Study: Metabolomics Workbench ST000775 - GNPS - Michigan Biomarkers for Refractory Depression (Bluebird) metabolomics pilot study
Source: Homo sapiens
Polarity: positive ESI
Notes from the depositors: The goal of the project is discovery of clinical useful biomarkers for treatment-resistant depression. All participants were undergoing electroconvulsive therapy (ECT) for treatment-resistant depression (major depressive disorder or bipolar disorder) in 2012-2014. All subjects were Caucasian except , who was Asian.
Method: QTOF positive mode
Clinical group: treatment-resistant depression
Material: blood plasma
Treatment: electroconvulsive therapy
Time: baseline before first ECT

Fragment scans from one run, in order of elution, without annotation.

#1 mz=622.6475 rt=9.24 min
#Peak m/z;RA
195.039;11
254.281;46
264.271;21
268.299;175
286.310;41
354.375;75
368.388;10
371.051;46
523.543;9
548.559;19
604.633;291
605.611;20
622.643;999

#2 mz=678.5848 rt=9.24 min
#Peak m/z;RA
243.218;35
264.269;86
278.281;200
292.302;36
293.211;127
360.359;48
361.357;181
362.356;116
363.360;94
367.336;69
369.352;882
580.538;102
641.634;70
642.633;56
642.659;71
643.633;999
660.666;859
661.519;35
661.552;157
661.612;51
661.680;62
678.593;102

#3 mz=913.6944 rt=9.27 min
#Peak m/z;RA
59.063;29
116.967;29
195.036;524
576.500;24
591.493;18
592.495;38
600.506;18
614.485;26
616.497;20
640.495;22
878.720;57
896.735;61
913.707;999

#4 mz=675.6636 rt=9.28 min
#Peak m/z;RA
281.284;42
360.350;487
638.579;63
640.622;999
641.690;127
641.720;47
641.924;42
642.063;109
642.110;44
642.281;222
642.477;195
642.669;133
642.856;39
642.883;48
658.634;68
675.660;81

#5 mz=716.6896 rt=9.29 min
#Peak m/z;RA
59.064;414
714.389;13
716.688;999

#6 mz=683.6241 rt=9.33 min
#Peak m/z;RA
367.335;59
368.338;58
369.350;260
370.352;423
648.579;93
666.584;50
683.627;999

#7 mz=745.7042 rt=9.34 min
#Peak m/z;RA
70.067;8
88.077;266
184.074;18
522.467;8
573.496;9
575.518;10
604.528;19
685.634;9
741.592;31
743.333;10
745.699;999

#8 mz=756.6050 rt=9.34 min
#Peak m/z;RA
184.075;16
337.240;227
355.255;38
397.284;11
524.485;22
525.475;22
696.581;357
756.605;999

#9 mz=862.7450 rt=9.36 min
#Peak m/z;RA
517.421;23
541.426;23
543.437;43
549.485;192
551.506;16
563.468;155
565.481;102
575.500;139
577.518;84
589.480;419
591.495;163
617.513;60
777.588;23
845.716;159
862.737;999

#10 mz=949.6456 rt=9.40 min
#Peak m/z;RA
59.063;80
116.968;60
195.036;999
755.589;30
755.625;73
767.624;38
791.609;34
803.613;74
867.685;52
949.644;926

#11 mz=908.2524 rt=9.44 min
#Peak m/z;RA
100.114;15
221.085;25
281.051;30
295.104;9
341.014;27
342.010;12
343.018;11
355.069;69
356.069;26
357.071;31
429.088;77
430.089;44
431.088;78
573.481;10
597.482;54
599.500;39
601.510;11
649.509;16
651.534;9
891.234;14
891.691;20
908.253;999

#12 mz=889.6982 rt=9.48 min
#Peak m/z;RA
59.063;21
116.969;12
195.037;228
277.217;11
544.443;12
567.449;14
568.443;23
569.453;27
570.459;57
576.503;15
577.520;29
578.522;51
589.479;30
590.481;55
591.493;10
592.506;19
602.524;14
615.498;36
616.499;80
854.711;17
872.732;198
889.706;999

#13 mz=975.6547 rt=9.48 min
#Peak m/z;RA
116.967;49
195.036;744
781.567;94
781.605;25
781.631;54
781.655;25
817.602;106
817.646;45
876.839;27
893.670;50
893.721;30
915.444;33
915.529;34
975.664;999

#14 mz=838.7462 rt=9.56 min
#Peak m/z;RA
311.238;37
313.269;32
339.290;33
493.422;570
517.419;136
519.436;150
523.469;51
537.441;40
539.405;82
551.501;442
565.416;31
565.480;999
567.436;40
571.465;46
595.464;36
597.486;55
599.503;106
601.514;37
623.499;101
625.519;47
649.518;62
821.656;271

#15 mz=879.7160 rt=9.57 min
#Peak m/z;RA
59.063;120
465.394;48
549.491;37
564.494;31
606.516;36
685.547;36
819.594;999
820.593;61
862.764;33
876.936;54

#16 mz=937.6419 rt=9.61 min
#Peak m/z;RA
217.019;86
743.610;999
779.604;115
937.641;580

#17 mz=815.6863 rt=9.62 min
#Peak m/z;RA
59.064;165
184.073;20
467.409;14
468.409;18
493.422;103
494.428;148
496.445;14
515.414;12
516.410;25
521.458;11
522.459;16
541.420;16
542.430;32
544.439;12
548.474;12
570.460;16
572.477;10
625.520;16
626.519;65
798.662;80
813.081;19
815.684;999

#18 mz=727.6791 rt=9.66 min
#Peak m/z;RA
439.379;58
440.379;91
453.393;621
454.396;999
467.408;215
468.413;428
481.426;140
482.428;299
495.440;34
496.441;80
509.452;62
510.460;164
523.471;79
524.474;207
537.487;160
538.489;588
551.497;71
552.506;317
566.526;87

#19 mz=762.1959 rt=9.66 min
#Peak m/z;RA
184.073;999
185.071;86
185.084;100
195.028;88
454.398;156
463.362;113
467.408;204
468.406;159
489.380;473
489.415;162
521.455;215
523.452;192
523.480;212
524.478;72
551.470;123
551.499;98
551.523;123
573.481;150
577.502;176
577.526;225
579.532;793
762.203;116

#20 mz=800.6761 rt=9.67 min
#Peak m/z;RA
161.133;110
265.253;33
499.377;40
501.391;490
527.406;593
529.426;34
575.670;31
577.514;999
579.091;51
798.107;34
800.669;397

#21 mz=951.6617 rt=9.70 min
#Peak m/z;RA
59.063;70
195.036;496
217.016;72
757.538;42
757.628;999
769.612;39
806.636;49
869.695;82
891.647;40
948.699;35
951.650;999

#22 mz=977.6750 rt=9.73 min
#Peak m/z;RA
116.968;46
195.036;843
783.557;59
783.636;320
895.678;61
977.674;999

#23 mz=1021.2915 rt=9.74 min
#Peak m/z;RA
59.063;48
195.041;27
217.041;6
237.088;30
238.081;22
769.623;12
783.646;8
785.669;12
793.642;8
827.654;35
827.724;8
939.753;13
959.567;13
961.616;13
1002.863;15
1018.026;14
1021.298;999

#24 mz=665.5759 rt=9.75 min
#Peak m/z;RA
133.087;100
179.184;55
195.041;114
227.171;77
237.082;212
268.289;50
279.239;85
296.328;53
297.242;70
297.258;53
369.355;999
396.412;81
553.323;72
605.493;75
607.395;76
630.527;192
647.643;130
647.691;190
647.719;78
648.676;52
656.879;118
656.911;79

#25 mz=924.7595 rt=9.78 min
#Peak m/z;RA
100.113;64
429.372;999
430.381;39
907.737;39

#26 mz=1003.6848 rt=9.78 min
#Peak m/z;RA
116.969;70
195.035;988
429.377;33
809.584;47
809.654;258
809.696;45
845.620;37
845.671;102
918.741;31
921.693;427
921.750;39
924.753;37
1003.689;999

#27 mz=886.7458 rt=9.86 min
#Peak m/z;RA
313.272;25
551.503;53
565.478;23
573.481;29
575.501;464
577.516;727
587.460;23
599.502;125
613.480;38
627.531;83
851.706;24
869.718;215
886.742;999

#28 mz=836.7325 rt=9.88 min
#Peak m/z;RA
88.077;110
523.467;48
549.484;167
551.498;148
563.463;39
577.516;981
605.547;192
819.705;54
836.727;999

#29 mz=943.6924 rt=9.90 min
#Peak m/z;RA
116.969;50
195.036;999
311.253;42
313.274;37
597.484;195
598.487;345
621.483;83
622.487;173
623.497;170
624.503;276
670.489;52
672.505;46
926.727;165
940.718;30

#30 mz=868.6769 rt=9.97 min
#Peak m/z;RA
201.164;50
267.211;64
269.228;51
285.228;141
287.237;77
311.259;115
313.274;98
521.451;67
547.470;856
549.485;999
569.453;172
571.469;262
573.485;194
575.501;344
595.470;453
597.486;431
601.513;66
623.500;245
625.517;80
833.695;66
851.707;559
865.948;70

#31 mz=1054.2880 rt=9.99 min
#Peak m/z;RA
147.063;12
184.070;9
184.080;11
221.086;28
253.097;14
266.999;9
281.050;54
295.101;12
341.011;28
355.068;133
415.035;13
429.094;65
503.109;57
503.143;10
577.127;24
624.504;10
994.595;8
1018.906;9
1037.253;13
1037.284;9
1051.041;9
1054.288;999

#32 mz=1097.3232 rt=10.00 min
#Peak m/z;RA
59.063;32
116.967;31
195.036;336
196.034;69
279.090;34
279.104;16
296.299;11
709.352;17
850.644;37
851.701;18
873.694;62
899.714;14
903.751;57
924.737;19
1037.657;41
1037.762;15
1053.708;34
1097.315;999

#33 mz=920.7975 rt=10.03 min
#Peak m/z;RA
269.226;45
287.237;69
337.273;115
339.290;42
547.468;58
573.484;175
575.493;42
597.484;90
598.491;41
599.500;999
600.504;49
601.515;344
605.549;51
619.525;79
621.484;192
623.502;557
625.515;180
647.497;106
649.515;114
885.725;49
903.738;582
917.812;56

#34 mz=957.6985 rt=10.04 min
#Peak m/z;RA
116.972;74
195.036;999
337.271;70
575.496;46
597.488;83
599.503;198
601.524;80
605.557;63
611.491;115
612.495;57
612.519;99
623.515;145
624.495;66
625.525;106
663.508;49
823.679;46
849.707;43
875.703;885
899.701;768
913.665;106
920.764;64
940.725;52

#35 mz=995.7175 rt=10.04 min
#Peak m/z;RA
116.970;40
195.037;856
311.238;43
647.510;61
648.500;92
649.517;526
650.518;999
652.533;31
674.516;54
695.498;46
696.511;124
978.754;185

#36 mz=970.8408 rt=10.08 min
#Peak m/z;RA
203.180;31
269.225;37
311.239;54
313.263;45
337.273;55
339.288;83
387.287;32
597.484;56
621.482;30
623.498;390
624.505;50
625.513;999
647.504;111
649.512;720
651.527;272
671.503;122
673.516;106
697.515;126
699.534;36
953.752;434
967.650;40

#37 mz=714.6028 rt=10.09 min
#Peak m/z;RA
147.117;34
175.148;35
367.333;118
369.351;999
385.349;111
714.599;511

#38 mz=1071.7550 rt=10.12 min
#Peak m/z;RA
116.971;45
195.037;999
799.665;30
801.701;42
825.690;58
876.704;128
877.707;588
877.767;51
877.807;47
972.701;117
972.719;32
972.742;47
1011.666;85
1071.744;968

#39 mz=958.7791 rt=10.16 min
#Peak m/z;RA
156.140;12
264.268;14
327.284;12
599.508;22
611.485;20
612.593;16
613.514;71
625.516;21
635.483;9
637.518;79
639.533;10
649.520;14
671.486;11
799.698;10
800.678;68
875.722;13
876.711;287
940.849;110
941.740;13
941.771;39
941.850;10
958.782;999

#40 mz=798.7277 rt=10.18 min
#Peak m/z;RA
217.018;317
411.046;388
468.411;32
469.413;24
497.448;50
498.445;51
522.464;37
523.464;110
524.467;143
525.472;152
526.474;58
527.489;28
550.487;21
551.496;37
552.498;99
553.498;40
553.521;23
580.522;42
581.530;37
605.078;113
609.561;24
798.729;999

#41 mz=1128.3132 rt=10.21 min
#Peak m/z;RA
195.037;13
221.077;8
221.092;11
281.052;60
295.095;13
299.066;8
341.022;8
355.072;125
359.029;11
369.120;18
415.029;11
429.086;120
489.063;11
503.092;30
503.120;10
563.068;15
577.119;25
651.552;11
652.532;11
1095.275;11
1111.282;20
1128.303;999

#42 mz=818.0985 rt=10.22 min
#Peak m/z;RA
184.076;187
252.262;333
429.084;89
518.521;999
518.549;228
520.541;183
521.476;196
523.482;208
545.451;311
549.500;188
551.494;176
573.482;77
575.505;77
577.495;129
577.535;206
579.531;168
600.609;105
758.572;148
759.556;236
760.583;251
800.777;592
800.826;121

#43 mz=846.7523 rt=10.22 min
#Peak m/z;RA
237.222;53
239.238;35
245.227;38
263.237;123
265.253;33
311.258;46
313.273;70
339.289;35
523.470;60
545.455;42
547.467;715
549.482;960
551.503;219
573.481;999
575.497;954
577.513;176
601.513;673
603.530;161
811.712;117
829.721;449
844.038;77
846.744;538

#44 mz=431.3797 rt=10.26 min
#Peak m/z;RA
116.969;153
134.979;33
165.090;93
166.095;82
167.098;36
195.036;576
237.083;793
431.379;999

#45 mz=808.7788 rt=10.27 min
#Peak m/z;RA
507.439;54
509.454;587
521.455;174
523.470;309
535.469;999
537.485;530
549.484;733
551.501;106
563.500;643
565.516;66
577.516;259
591.532;89
791.706;34
806.144;32

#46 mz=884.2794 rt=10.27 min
#Peak m/z;RA
313.274;93
551.499;172
563.499;999
565.518;89
573.482;136
575.497;235
577.512;142
579.823;223
580.826;202
581.829;98
585.486;149
597.480;92
599.497;283
601.512;137
611.498;331
611.878;134
612.893;78
625.512;146
855.735;73
866.821;235
867.739;299
884.273;800

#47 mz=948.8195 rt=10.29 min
#Peak m/z;RA
313.263;127
337.275;79
339.279;187
573.485;46
575.500;808
599.498;120
601.515;543
602.524;41
603.530;79
623.501;75
625.514;437
626.518;64
627.533;704
629.545;129
649.515;606
651.530;612
653.542;121
675.530;501
677.546;130
913.767;63
931.770;999
945.743;68

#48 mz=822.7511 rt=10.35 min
#Peak m/z;RA
211.206;36
239.238;62
265.253;48
313.274;39
521.455;112
523.467;754
547.732;43
549.482;999
550.471;48
550.822;55
551.020;100
551.204;43
551.376;38
551.498;412
577.513;850
605.548;40
805.723;87
820.117;52
822.744;358

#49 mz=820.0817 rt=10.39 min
#Peak m/z;RA
519.413;304
520.439;190
520.554;579
521.450;476
521.470;261
521.492;114
522.489;114
523.477;150
538.570;310
545.446;117
546.413;117
547.476;917
549.475;382
549.502;313
574.493;465
575.486;120
575.511;783
577.529;421
579.530;120
761.576;230
802.746;142
802.806;999

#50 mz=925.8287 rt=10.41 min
#Peak m/z;RA
287.237;74
313.257;115
314.260;67
339.289;145
340.294;72
575.500;144
576.505;199
577.517;391
578.520;615
601.515;74
602.518;135
603.533;558
604.536;959
625.516;479
626.519;966
627.531;98
628.534;184
651.533;326
652.535;711
890.760;105
908.773;999
922.821;87

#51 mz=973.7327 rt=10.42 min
#Peak m/z;RA
116.970;61
195.035;999
575.501;83
577.501;71
601.512;39
606.509;59
627.528;106
628.548;148
651.529;58
652.560;41
848.540;55
853.717;102
868.829;47
879.724;48
886.834;40
891.745;44
913.723;305
914.721;73
927.748;57
956.655;50
956.743;41
956.788;58

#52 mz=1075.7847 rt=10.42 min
#Peak m/z;RA
116.970;46
195.035;986
880.732;36
881.743;174
1075.777;999

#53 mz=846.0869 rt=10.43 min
#Peak m/z;RA
161.133;133
201.175;95
215.174;129
247.241;138
265.278;68
273.257;138
287.269;170
369.351;999
547.473;156
549.488;294
551.488;206
572.450;80
573.486;487
575.488;411
575.506;170
576.496;140
577.511;100
601.536;154
810.743;71
828.695;132
828.769;72
828.812;96

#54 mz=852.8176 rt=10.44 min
#Peak m/z;RA
549.483;41
550.487;152
551.491;344
552.495;507
553.503;507
554.509;297
555.513;188
575.499;42
576.500;287
577.507;714
578.510;999
579.516;828
580.526;316
581.529;193
605.534;45
606.542;66
607.544;74
835.752;50

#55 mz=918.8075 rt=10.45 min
#Peak m/z;RA
612.883;117
613.888;999
614.893;405
615.895;32
918.810;119

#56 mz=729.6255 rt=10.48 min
#Peak m/z;RA
59.063;275
184.071;46
524.483;42
729.627;999

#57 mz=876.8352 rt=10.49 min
#Peak m/z;RA
263.237;48
264.241;42
265.251;39
313.273;32
551.495;40
552.504;55
553.507;53
574.489;63
575.498;425
576.503;879
577.507;990
578.518;842
579.521;841
581.536;33
601.516;337
602.518;917
603.522;999
604.535;149
605.539;201
841.747;78
859.761;389
873.977;67

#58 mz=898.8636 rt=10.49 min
#Peak m/z;RA
203.179;44
269.226;59
287.236;87
313.273;158
339.288;54
551.500;616
575.498;49
577.515;999
579.531;408
597.482;124
599.501;375
601.515;68
603.526;41
625.515;562
863.746;35
881.754;380
895.899;36

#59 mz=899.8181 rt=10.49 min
#Peak m/z;RA
203.179;47
269.227;51
287.235;87
313.271;196
314.271;99
339.288;49
551.500;420
552.504;649
577.516;576
578.519;999
579.529;248
580.535;405
597.483;62
598.487;129
599.498;232
600.501;402
601.513;93
602.518;55
603.530;58
625.516;307
626.517;653
882.757;561

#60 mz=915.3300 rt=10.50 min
#Peak m/z;RA
609.865;147
610.868;892
611.875;910
612.881;686
613.888;322
614.890;51
912.388;30
915.324;999
